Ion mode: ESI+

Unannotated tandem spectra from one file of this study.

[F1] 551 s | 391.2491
ions <- data.frame(mz = c(391.2483),
  intensity = c(100))

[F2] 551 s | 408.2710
ions <- data.frame(mz = c(408.2721),
  intensity = c(100))

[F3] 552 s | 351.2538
ions <- data.frame(mz = c(351.2545),
  intensity = c(100))

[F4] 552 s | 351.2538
ions <- data.frame(mz = c(351.2569),
  intensity = c(100))

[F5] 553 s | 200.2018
ions <- data.frame(mz = c(57.0703, 88.0761, 200.2023),
  intensity = c(8, 8, 100))

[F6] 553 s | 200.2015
ions <- data.frame(mz = c(54.0093, 68.0121, 130.1589, 200.2017),
  intensity = c(100, 14, 9, 68))

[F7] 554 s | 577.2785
ions <- data.frame(mz = c(577.2823),
  intensity = c(100))

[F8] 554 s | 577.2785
ions <- data.frame(mz = c(577.1371, 577.2509),
  intensity = c(72, 100))

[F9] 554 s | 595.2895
ions <- data.frame(mz = c(595.2932),
  intensity = c(100))

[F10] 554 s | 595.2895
ions <- data.frame(mz = c(155.0108, 261.2228, 335.2617, 577.2836, 595.2861),
  intensity = c(6, 8, 100, 12, 6))

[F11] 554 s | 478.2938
ions <- data.frame(mz = c(337.2753, 478.2916),
  intensity = c(100, 9))

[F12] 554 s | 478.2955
ions <- data.frame(mz = c(54.0093, 68.0120, 130.1589, 200.2019, 210.0744, 275.2018, 277.2167, 293.2123, 295.2271, 299.1842, 315.1950, 347.2208, 351.2545, 355.2855, 391.2482, 478.2955),
  intensity = c(100, 14, 9, 14, 4, 6, 6, 7, 5, 5, 8, 14, 10, 5, 12, 66))

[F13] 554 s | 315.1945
ions <- data.frame(mz = c(315.1947),
  intensity = c(100))

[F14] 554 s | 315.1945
ions <- data.frame(mz = c(187.1137, 315.1950),
  intensity = c(8, 100))

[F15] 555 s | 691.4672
ions <- data.frame(mz = c(691.4664),
  intensity = c(100))

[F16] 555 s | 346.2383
ions <- data.frame(mz = c(346.2390),
  intensity = c(100))

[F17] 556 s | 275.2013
ions <- data.frame(mz = c(275.2018),
  intensity = c(100))

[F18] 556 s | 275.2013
ions <- data.frame(mz = c(275.2024),
  intensity = c(100))

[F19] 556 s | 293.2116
ions <- data.frame(mz = c(293.2124),
  intensity = c(100))

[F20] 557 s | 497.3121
ions <- data.frame(mz = c(335.2591, 497.3122),
  intensity = c(30, 100))

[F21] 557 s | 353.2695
ions <- data.frame(mz = c(353.2697),
  intensity = c(100))

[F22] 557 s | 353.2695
ions <- data.frame(mz = c(261.2242, 353.2746),
  intensity = c(100, 60))

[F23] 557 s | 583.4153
ions <- data.frame(mz = c(583.4164),
  intensity = c(100))

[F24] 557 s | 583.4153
ions <- data.frame(mz = c(491.3538, 583.4161),
  intensity = c(39, 100))

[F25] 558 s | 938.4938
ions <- data.frame(mz = c(938.4941),
  intensity = c(100))

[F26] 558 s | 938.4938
ions <- data.frame(mz = c(354.2041, 666.4722, 678.4772, 712.4791, 938.4981),
  intensity = c(5, 3, 3, 42, 100))

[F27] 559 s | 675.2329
ions <- data.frame(mz = c(54.0094, 68.0121, 130.1593, 193.1589, 247.2067, 275.2015, 293.2124, 294.2159, 315.1942, 316.1973, 391.2494, 478.2938, 520.3403, 607.3979, 611.8802, 631.4158, 633.8937, 634.3965, 636.3881, 645.2573, 653.2622, 654.2645, 655.2764, 655.9072, 656.4090, 657.2386, 658.3890, 675.2330),
  intensity = c(16, 2, 1, 2, 1, 4, 6, 1, 4, 1, 1, 1, 1, 1, 1, 1, 1, 1, 2, 2, 3, 1, 1, 2, 1, 3, 1, 100))

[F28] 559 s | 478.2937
ions <- data.frame(mz = c(337.2751, 478.2957),
  intensity = c(100, 81))

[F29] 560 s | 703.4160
ions <- data.frame(mz = c(703.4100),
  intensity = c(100))

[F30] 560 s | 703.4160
ions <- data.frame(mz = c(121.1006, 133.0995, 135.1168, 147.1166, 163.1491, 189.1644, 191.1800, 201.1651, 203.1802, 205.1972, 217.1955, 249.1853, 393.3528, 439.3589, 657.4019, 703.4118),
  intensity = c(3, 3, 3, 3, 3, 11, 40, 4, 33, 5, 3, 11, 8, 100, 9, 32))

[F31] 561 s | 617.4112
ions <- data.frame(mz = c(617.4061),
  intensity = c(100))

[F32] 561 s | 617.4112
ions <- data.frame(mz = c(191.1790, 203.1797, 249.1857, 439.3589, 617.4178),
  intensity = c(47, 33, 14, 100, 16))

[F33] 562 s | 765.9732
ions <- data.frame(mz = c(765.9714),
  intensity = c(100))

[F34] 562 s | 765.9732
ions <- data.frame(mz = c(227.2023, 757.4561, 765.9759),
  intensity = c(62, 28, 100))

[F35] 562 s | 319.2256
ions <- data.frame(mz = c(127.0564, 155.0619, 319.2296),
  intensity = c(41, 34, 100))

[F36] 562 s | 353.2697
ions <- data.frame(mz = c(353.2701),
  intensity = c(100))

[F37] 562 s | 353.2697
ions <- data.frame(mz = c(261.2228, 353.2701),
  intensity = c(100, 47))

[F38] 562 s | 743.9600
ions <- data.frame(mz = c(743.9703),
  intensity = c(100))

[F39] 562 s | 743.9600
ions <- data.frame(mz = c(227.2007, 735.4517, 743.9609),
  intensity = c(55, 34, 100))

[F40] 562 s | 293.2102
ions <- data.frame(mz = c(293.2074),
  intensity = c(100))

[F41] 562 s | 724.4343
ions <- data.frame(mz = c(724.4365),
  intensity = c(100))

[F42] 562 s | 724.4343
ions <- data.frame(mz = c(227.2007, 724.4247),
  intensity = c(11, 100))

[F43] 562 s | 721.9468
ions <- data.frame(mz = c(721.9454),
  intensity = c(100))

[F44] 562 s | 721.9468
ions <- data.frame(mz = c(227.2017, 713.4329, 721.9499),
  intensity = c(74, 34, 100))

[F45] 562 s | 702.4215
ions <- data.frame(mz = c(702.4269),
  intensity = c(100))

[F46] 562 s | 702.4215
ions <- data.frame(mz = c(227.2053, 702.4232),
  intensity = c(13, 100))

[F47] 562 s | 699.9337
ions <- data.frame(mz = c(699.9436),
  intensity = c(100))

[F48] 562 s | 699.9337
ions <- data.frame(mz = c(227.2019, 691.4208, 699.9384),
  intensity = c(82, 36, 100))

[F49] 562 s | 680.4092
ions <- data.frame(mz = c(680.4131),
  intensity = c(100))

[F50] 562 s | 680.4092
ions <- data.frame(mz = c(227.2012),
  intensity = c(100))

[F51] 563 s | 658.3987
ions <- data.frame(mz = c(658.4003),
  intensity = c(100))
